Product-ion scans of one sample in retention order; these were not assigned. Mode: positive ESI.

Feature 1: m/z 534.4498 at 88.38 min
153.0892 -- 67; 173.1485 -- 74; 205.0708 -- 68; 288.9089 -- 292; 300.9098 -- 161; 304.9044 -- 132; 317.9120 -- 99; 322.9130 -- 79; 347.9219 -- 246; 415.8566 -- 244; 417.7609 -- 68; 474.8703 -- 1000; 475.8716 -- 238; 492.8817 -- 184

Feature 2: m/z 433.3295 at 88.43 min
127.1272 -- 704; 141.1787 -- 690; 149.0475 -- 168; 275.1607 -- 911; 289.1133 -- 1000; 293.2332 -- 276; 307.1890 -- 279; 320.8156 -- 93; 323.0302 -- 69; 415.3906 -- 108; 416.2523 -- 50

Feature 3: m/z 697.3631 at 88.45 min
305.2997 -- 84; 323.3291 -- 853; 340.0659 -- 263; 552.7076 -- 70; 580.7312 -- 263; 599.6001 -- 48; 609.4688 -- 59; 678.8137 -- 86; 680.2635 -- 1000

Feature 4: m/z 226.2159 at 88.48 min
58.0038 -- 161; 86.1228 -- 436; 100.1138 -- 710; 127.1489 -- 89; 138.1633 -- 150; 141.1367 -- 255; 152.1867 -- 122; 155.2041 -- 123; 167.1890 -- 281; 168.2159 -- 129; 180.1775 -- 743; 184.9853 -- 181; 208.2436 -- 1000; 209.2133 -- 557

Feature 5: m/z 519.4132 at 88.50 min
179.1469 -- 186; 212.1289 -- 131; 249.2735 -- 207; 263.0869 -- 131; 269.1357 -- 134; 365.1816 -- 196; 425.0276 -- 121; 434.1074 -- 174; 447.4388 -- 163; 457.5200 -- 182; 461.4324 -- 624; 477.3646 -- 158; 501.4299 -- 1000; 502.7219 -- 565

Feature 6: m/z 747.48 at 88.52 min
184.1475 -- 52; 301.1379 -- 118; 469.3615 -- 1000; 606.5902 -- 81; 739.4014 -- 46

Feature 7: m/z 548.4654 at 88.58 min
227.2236 -- 206; 264.1904 -- 162; 306.3708 -- 338; 334.8172 -- 193; 463.4818 -- 306; 488.3573 -- 306; 489.4072 -- 731; 490.3730 -- 478; 502.5430 -- 207; 513.4548 -- 165; 521.8059 -- 162; 530.5053 -- 924; 531.4008 -- 1000; 540.0352 -- 277

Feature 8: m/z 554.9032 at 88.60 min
215.2246 -- 59; 281.1778 -- 43; 297.3658 -- 46; 313.2482 -- 50; 469.3668 -- 91; 470.4885 -- 270; 495.3158 -- 58; 497.3928 -- 94; 536.7910 -- 286; 537.8112 -- 1000; 538.5438 -- 59

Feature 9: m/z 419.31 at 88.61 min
149.0231 -- 170; 360.8380 -- 1000

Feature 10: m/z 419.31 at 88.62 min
99.1255 -- 135; 113.1341 -- 76; 127.1356 -- 855; 141.1550 -- 201; 149.0908 -- 242; 261.0462 -- 314; 275.0943 -- 1000; 279.1332 -- 147; 289.1756 -- 291; 293.1436 -- 92; 361.1019 -- 163; 363.3563 -- 104; 378.3614 -- 90; 401.4591 -- 193

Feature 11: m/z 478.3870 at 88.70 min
102.1272 -- 196; 167.9932 -- 152; 263.9006 -- 60; 304.9043 -- 236; 322.9140 -- 247; 360.8376 -- 408; 394.1234 -- 42; 419.8511 -- 1000

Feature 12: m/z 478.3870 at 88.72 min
152.9971 -- 122; 168.0539 -- 220; 293.2463 -- 152; 342.7175 -- 143; 359.1091 -- 140; 419.2959 -- 395; 420.1923 -- 333; 432.9852 -- 154; 442.4520 -- 196; 443.3890 -- 190; 447.3386 -- 166; 455.4237 -- 173; 460.4381 -- 867; 461.3767 -- 1000

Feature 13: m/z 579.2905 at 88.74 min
301.1286 -- 1000; 562.6735 -- 131

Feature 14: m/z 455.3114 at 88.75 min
126.9758 -- 40; 139.8975 -- 30; 183.1580 -- 34; 274.7926 -- 33; 310.6623 -- 34; 315.1556 -- 94; 329.1708 -- 107; 393.7368 -- 34; 455.3110 -- 1000

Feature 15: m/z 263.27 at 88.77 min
132.1380 -- 1000; 245.2249 -- 53

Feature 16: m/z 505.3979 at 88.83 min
159.2029 -- 98; 264.9150 -- 165; 379.2052 -- 130; 390.4195 -- 100; 428.5229 -- 110; 445.4420 -- 374; 447.0571 -- 410; 461.3127 -- 197; 470.5391 -- 117; 474.2332 -- 88; 487.2986 -- 1000; 488.4024 -- 268; 489.1098 -- 195; 496.9256 -- 732

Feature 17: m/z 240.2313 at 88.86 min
72.1009 -- 60; 136.1431 -- 60; 148.0657 -- 35; 151.1366 -- 20; 155.1649 -- 31; 156.1348 -- 23; 180.1843 -- 331; 182.1414 -- 195; 187.2253 -- 29; 205.2356 -- 67; 206.1611 -- 36; 207.2519 -- 22; 223.1693 -- 129; 240.2344 -- 1000

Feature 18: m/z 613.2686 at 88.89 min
239.1699 -- 462; 339.9475 -- 242; 356.1474 -- 46; 357.1666 -- 80; 358.0181 -- 77; 496.5365 -- 55; 528.1130 -- 46; 553.3752 -- 73; 580.1019 -- 45; 595.4182 -- 335; 596.2845 -- 1000; 603.9997 -- 52; 604.7026 -- 40

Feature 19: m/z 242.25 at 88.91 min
126.1533 -- 56; 143.1271 -- 269; 156.0791 -- 84; 182.0708 -- 766; 183.1517 -- 289; 184.1156 -- 1000; 196.2269 -- 385; 197.1937 -- 45; 199.9217 -- 86; 224.2553 -- 64; 225.2144 -- 229

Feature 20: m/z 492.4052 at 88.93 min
211.0719 -- 152; 351.2255 -- 124; 376.1380 -- 111; 381.3124 -- 117; 407.3288 -- 314; 432.2419 -- 256; 433.2121 -- 202; 434.3448 -- 499; 436.3602 -- 128; 447.3629 -- 825; 448.2208 -- 107; 474.4842 -- 1000; 475.4218 -- 708; 483.8805 -- 373

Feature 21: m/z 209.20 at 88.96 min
139.1100 -- 123; 149.0629 -- 1000; 167.1134 -- 470; 191.0492 -- 963

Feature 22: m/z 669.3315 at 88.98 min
295.3507 -- 699; 312.3401 -- 42; 340.0898 -- 243; 552.7112 -- 260; 651.1489 -- 100; 652.3184 -- 1000

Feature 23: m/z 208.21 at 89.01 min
100.1112 -- 1000; 182.1909 -- 811; 188.8660 -- 596

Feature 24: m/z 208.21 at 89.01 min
83.0690 -- 473; 126.1220 -- 127; 149.0952 -- 1000; 150.1721 -- 578; 152.1637 -- 141; 167.0149 -- 515; 168.0576 -- 374; 191.1584 -- 635; 192.0897 -- 500

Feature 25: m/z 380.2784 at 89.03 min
181.1500 -- 236; 196.1546 -- 241; 226.1827 -- 258; 236.2338 -- 194; 264.0575 -- 210; 279.0510 -- 271; 280.8674 -- 179; 293.0752 -- 194; 309.3860 -- 308; 320.1667 -- 393; 334.2623 -- 342; 362.4022 -- 776; 363.3109 -- 1000; 364.3271 -- 219

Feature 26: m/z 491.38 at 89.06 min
182.9979 -- 97; 361.1432 -- 104; 372.1314 -- 185; 379.1664 -- 201; 399.3881 -- 119; 433.0879 -- 196; 434.3692 -- 102; 435.4066 -- 382; 436.4781 -- 232; 450.3269 -- 97; 473.3249 -- 1000; 474.4563 -- 447; 475.1260 -- 128; 483.0826 -- 335

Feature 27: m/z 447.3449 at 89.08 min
99.1084 -- 181; 141.1252 -- 823; 149.1113 -- 56; 289.0993 -- 1000; 307.1798 -- 321

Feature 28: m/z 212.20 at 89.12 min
57.9168 -- 340; 105.1003 -- 47; 111.0919 -- 77; 123.1574 -- 261; 142.1815 -- 112; 152.0827 -- 1000; 167.1277 -- 104; 168.1732 -- 50; 170.1234 -- 80; 171.0458 -- 375; 172.1506 -- 56; 180.1548 -- 50; 194.2319 -- 484; 195.2123 -- 824

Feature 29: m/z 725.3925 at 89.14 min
340.0786 -- 186; 362.3889 -- 99; 364.3359 -- 116; 365.4115 -- 97; 594.7737 -- 76; 601.6230 -- 100; 606.0690 -- 71; 608.8279 -- 1000; 666.5416 -- 700; 667.6523 -- 239; 707.0286 -- 130; 707.8306 -- 388; 708.5751 -- 575; 716.8254 -- 93

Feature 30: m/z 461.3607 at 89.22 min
99.1037 -- 471; 149.0817 -- 90; 155.1564 -- 658; 289.0762 -- 1000; 303.0729 -- 940; 307.1696 -- 478; 321.2551 -- 327; 443.4549 -- 86

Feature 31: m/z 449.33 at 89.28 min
141.1479 -- 1000; 142.1143 -- 604; 143.1345 -- 132; 150.0531 -- 67; 289.2260 -- 298; 290.2525 -- 815; 291.2225 -- 968; 307.2240 -- 82; 308.2563 -- 350; 309.2521 -- 369; 367.8638 -- 62; 391.4152 -- 84; 431.3471 -- 191; 440.5266 -- 67

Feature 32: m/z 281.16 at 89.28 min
149.0228 -- 917; 150.0267 -- 1000; 151.0272 -- 837; 154.1682 -- 171; 200.9790 -- 211; 251.0153 -- 196; 281.1583 -- 229

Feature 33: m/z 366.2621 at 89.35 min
118.0236 -- 460; 135.1074 -- 425; 151.9499 -- 446; 171.8855 -- 391; 197.0600 -- 1000; 199.8306 -- 453; 215.2580 -- 422; 290.9569 -- 462; 321.2974 -- 673; 329.6728 -- 412; 355.9253 -- 423; 366.2595 -- 906

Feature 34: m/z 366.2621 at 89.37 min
95.9374 -- 122; 180.1371 -- 93; 197.2486 -- 149; 199.1852 -- 192; 214.2482 -- 171; 282.2629 -- 574; 293.1989 -- 133; 295.1707 -- 172; 306.0777 -- 248; 309.1697 -- 517; 320.2806 -- 110; 330.4041 -- 341; 331.3847 -- 185; 348.3302 -- 1000

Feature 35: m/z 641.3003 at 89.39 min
249.2992 -- 47; 267.2958 -- 505; 283.1964 -- 43; 339.9978 -- 237; 524.6782 -- 90; 585.6379 -- 41; 622.8209 -- 54; 624.1428 -- 1000; 624.7853 -- 46

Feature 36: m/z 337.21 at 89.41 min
109.0861 -- 115; 137.1214 -- 112; 148.9250 -- 112; 152.1783 -- 89; 176.2186 -- 161; 233.1128 -- 99; 239.7940 -- 155; 279.0925 -- 130; 291.2351 -- 236; 310.2586 -- 99; 314.1012 -- 153; 319.2903 -- 1000; 320.2063 -- 292; 321.3397 -- 242

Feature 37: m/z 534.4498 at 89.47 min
94.0851 -- 53; 118.0878 -- 54; 139.8843 -- 56; 288.9086 -- 220; 300.9078 -- 182; 322.9140 -- 143; 347.9213 -- 251; 415.8577 -- 257; 416.8553 -- 64; 449.9781 -- 55; 474.8711 -- 1000; 475.8704 -- 239; 492.8801 -- 201; 493.1283 -- 59

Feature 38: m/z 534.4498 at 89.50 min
194.0144 -- 167; 284.2824 -- 186; 447.8096 -- 366; 449.4665 -- 317; 473.9827 -- 650; 475.0377 -- 800; 476.1191 -- 726; 492.1047 -- 169; 493.4236 -- 307; 498.4326 -- 226; 499.3926 -- 257; 516.5393 -- 1000; 517.5241 -- 641; 518.4400 -- 458

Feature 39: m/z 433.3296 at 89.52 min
85.1186 -- 435; 99.1388 -- 269; 127.1589 -- 899; 141.1393 -- 992; 149.0548 -- 266; 154.1284 -- 69; 275.1771 -- 1000; 289.1494 -- 876; 293.1264 -- 286; 307.2098 -- 326; 320.9610 -- 113; 323.0119 -- 80; 416.3355 -- 82

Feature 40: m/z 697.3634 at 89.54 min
305.3685 -- 152; 311.3030 -- 65; 323.3267 -- 1000; 340.0588 -- 250; 552.7589 -- 61; 580.7853 -- 273; 616.3800 -- 44; 678.7826 -- 130; 679.8023 -- 315; 680.4335 -- 781

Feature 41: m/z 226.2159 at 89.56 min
57.9738 -- 198; 86.0947 -- 258; 150.1583 -- 85; 152.1766 -- 92; 164.1910 -- 138; 166.1940 -- 575; 168.2043 -- 118; 169.1755 -- 299; 180.2159 -- 269; 184.1626 -- 89; 186.0997 -- 110; 194.1808 -- 89; 208.2083 -- 1000; 209.1966 -- 396

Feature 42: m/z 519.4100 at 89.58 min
291.1437 -- 224; 295.0721 -- 253; 329.3378 -- 240; 347.1299 -- 251; 383.2237 -- 198; 398.3038 -- 222; 415.7717 -- 287; 434.2086 -- 257; 435.1635 -- 255; 445.2665 -- 331; 460.2873 -- 377; 461.2720 -- 337; 502.5927 -- 1000; 513.8027 -- 469

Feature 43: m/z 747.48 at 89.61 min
184.1802 -- 46; 301.1418 -- 255; 469.3640 -- 1000; 606.6123 -- 117; 704.5031 -- 47; 729.8954 -- 44

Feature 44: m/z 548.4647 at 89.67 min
287.1058 -- 179; 296.7036 -- 154; 306.1798 -- 291; 313.2212 -- 184; 360.2871 -- 154; 390.3795 -- 199; 409.1554 -- 326; 442.8374 -- 179; 463.7080 -- 335; 489.5092 -- 390; 490.3218 -- 478; 530.5061 -- 667; 531.4295 -- 1000; 541.0807 -- 225

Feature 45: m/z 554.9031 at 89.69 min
469.9111 -- 97; 470.5374 -- 126; 536.6038 -- 145; 537.8654 -- 1000

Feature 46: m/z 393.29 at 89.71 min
123.1212 -- 92; 149.0431 -- 386; 150.1386 -- 344; 151.0537 -- 229; 262.0920 -- 75; 280.2549 -- 365; 281.2729 -- 493; 328.9983 -- 56; 333.1913 -- 68; 334.1400 -- 61; 335.2836 -- 71; 358.2868 -- 83; 375.3680 -- 368; 376.3893 -- 1000

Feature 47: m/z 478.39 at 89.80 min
102.1272 -- 135; 167.9927 -- 119; 263.9028 -- 40; 304.9032 -- 187; 322.9141 -- 192; 360.8380 -- 254; 418.8596 -- 47; 419.8508 -- 1000

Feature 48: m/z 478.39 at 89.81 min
167.9236 -- 126; 343.2621 -- 102; 352.4361 -- 91; 384.0376 -- 118; 393.7680 -- 231; 417.9155 -- 111; 418.8600 -- 99; 420.1574 -- 196; 421.2910 -- 188; 437.1858 -- 147; 438.3402 -- 115; 460.3839 -- 1000; 461.2755 -- 594; 462.4156 -- 276

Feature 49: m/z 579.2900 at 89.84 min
301.1008 -- 1000; 562.6180 -- 142

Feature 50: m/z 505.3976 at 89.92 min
267.3008 -- 392; 369.0915 -- 296; 377.3991 -- 205; 389.2855 -- 201; 408.3087 -- 255; 420.1281 -- 214; 421.0250 -- 399; 444.9944 -- 617; 447.3005 -- 419; 449.4668 -- 411; 487.4906 -- 1000; 488.3810 -- 836; 489.3239 -- 233; 497.4155 -- 425

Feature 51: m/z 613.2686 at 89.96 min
239.1468 -- 334; 264.2337 -- 43; 340.0110 -- 254; 356.1467 -- 49; 357.0278 -- 91; 358.1243 -- 73; 594.7355 -- 101; 595.6099 -- 271; 596.2524 -- 1000

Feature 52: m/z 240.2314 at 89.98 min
140.0776 -- 246; 142.1037 -- 189; 154.1526 -- 165; 164.2124 -- 229; 168.2155 -- 154; 180.1769 -- 923; 181.0912 -- 1000; 182.0036 -- 678; 194.1393 -- 998; 196.1871 -- 60; 199.9955 -- 70; 208.0663 -- 69; 222.1625 -- 497; 223.1757 -- 977

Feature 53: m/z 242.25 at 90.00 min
101.1395 -- 180; 156.1226 -- 51; 181.9940 -- 256; 183.0933 -- 150; 184.1446 -- 1000; 196.1584 -- 148; 200.0018 -- 143; 215.2679 -- 56; 224.0995 -- 155; 225.2152 -- 96

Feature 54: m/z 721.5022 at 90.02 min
184.1317 -- 104; 315.2017 -- 166; 400.1772 -- 91; 474.3516 -- 93; 595.4365 -- 140; 596.4174 -- 182; 597.5047 -- 108; 629.0510 -- 92; 636.0495 -- 114; 648.2469 -- 263; 661.4971 -- 230; 703.5482 -- 271; 704.6325 -- 417; 705.5330 -- 1000

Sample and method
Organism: Homo sapiens
Instrument: LTQ Orbitrap Velos
Study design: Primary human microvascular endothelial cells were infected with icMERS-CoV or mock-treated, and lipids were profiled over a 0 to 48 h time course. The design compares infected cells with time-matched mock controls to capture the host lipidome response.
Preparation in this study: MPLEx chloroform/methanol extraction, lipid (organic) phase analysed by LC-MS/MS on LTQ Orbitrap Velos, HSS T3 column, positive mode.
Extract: MPLEx chloroform phase (lipids)
Method: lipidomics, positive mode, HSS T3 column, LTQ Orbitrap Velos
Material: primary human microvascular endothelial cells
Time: 48 h
Treatment: mock infection
Study: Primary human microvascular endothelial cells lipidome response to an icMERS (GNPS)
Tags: omics, lipidomics, MERS-CoV
MassIVE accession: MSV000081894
